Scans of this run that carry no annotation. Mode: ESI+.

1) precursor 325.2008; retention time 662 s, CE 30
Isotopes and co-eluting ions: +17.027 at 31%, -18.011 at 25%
peak            m/z             интенсивность %
===============================================
1               58.611          95
2               60.779          100
3               68.397          86
4               100.410         89
5               134.251         100
6               156.149         98
7               276.926         96

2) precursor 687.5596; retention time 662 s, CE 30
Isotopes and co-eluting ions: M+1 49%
peak            m/z             интенсивность %
===============================================
1               95.555          7
2               102.127         100
3               105.635         7
4               356.266         8
5               397.661         11

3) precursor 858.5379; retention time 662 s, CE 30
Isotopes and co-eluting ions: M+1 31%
peak            m/z             интенсивность %
===============================================
1               162.956         100
2               184.074         45
3               472.416         31
4               549.576         28
5               648.204         31
6               799.467         98

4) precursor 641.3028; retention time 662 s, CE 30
peak            m/z             интенсивность %
===============================================
1               78.923          100
2               273.287         87
3               441.043         84
4               616.914         85

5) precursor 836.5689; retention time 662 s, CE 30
peak            m/z             интенсивность %
===============================================
1               146.982         10
2               184.073         100
3               185.077         12
4               186.079         5
5               401.360         4
6               574.653         4
7               647.495         10
8               659.509         11

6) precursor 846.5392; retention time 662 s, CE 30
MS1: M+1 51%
peak            m/z             интенсивность %
===============================================
1               156.014         40
2               184.073         100
3               392.266         41
4               612.747         44
5               712.759         45
6               787.484         61

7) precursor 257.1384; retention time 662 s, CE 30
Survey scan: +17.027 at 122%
peak            m/z             интенсивность %
===============================================
1               63.264          100

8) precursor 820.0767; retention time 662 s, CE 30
peak            m/z             интенсивность %
===============================================
1               184.073         100

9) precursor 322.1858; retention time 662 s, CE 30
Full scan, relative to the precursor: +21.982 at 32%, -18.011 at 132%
peak            m/z             интенсивность %
===============================================
1               74.036          75
2               106.110         81
3               152.100         84
4               157.157         100

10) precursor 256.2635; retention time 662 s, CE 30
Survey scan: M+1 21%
peak            m/z             интенсивность %
===============================================
1               57.622          24
2               88.456          24
3               111.080         29
4               132.337         28
5               256.264         100

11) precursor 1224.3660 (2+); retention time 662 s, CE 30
peak            m/z             интенсивность %
===============================================
1               177.799         28
2               184.073         100
3               263.687         28
4               514.888         31

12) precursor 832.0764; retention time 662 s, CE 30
peak            m/z             интенсивность %
===============================================
1               146.982         66
2               147.986         6
3               184.073         64
4               524.318         4
5               626.524         11
6               627.526         6
7               647.500         14
8               648.504         100
9               649.508         21
10              659.500         13
11              660.504         5
12              772.497         27
13              773.496         12

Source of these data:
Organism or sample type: Caenorhabditis elegans
MS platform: Thermo Orbitrap ID-X Tribrid
Time: day 1 adult
Medium: NGM plates with OP50, 51 mM NaCl
Genotype: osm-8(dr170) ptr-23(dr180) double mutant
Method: positive mode lipidomics, C18
Material: whole worms (day 1 adults)
Sample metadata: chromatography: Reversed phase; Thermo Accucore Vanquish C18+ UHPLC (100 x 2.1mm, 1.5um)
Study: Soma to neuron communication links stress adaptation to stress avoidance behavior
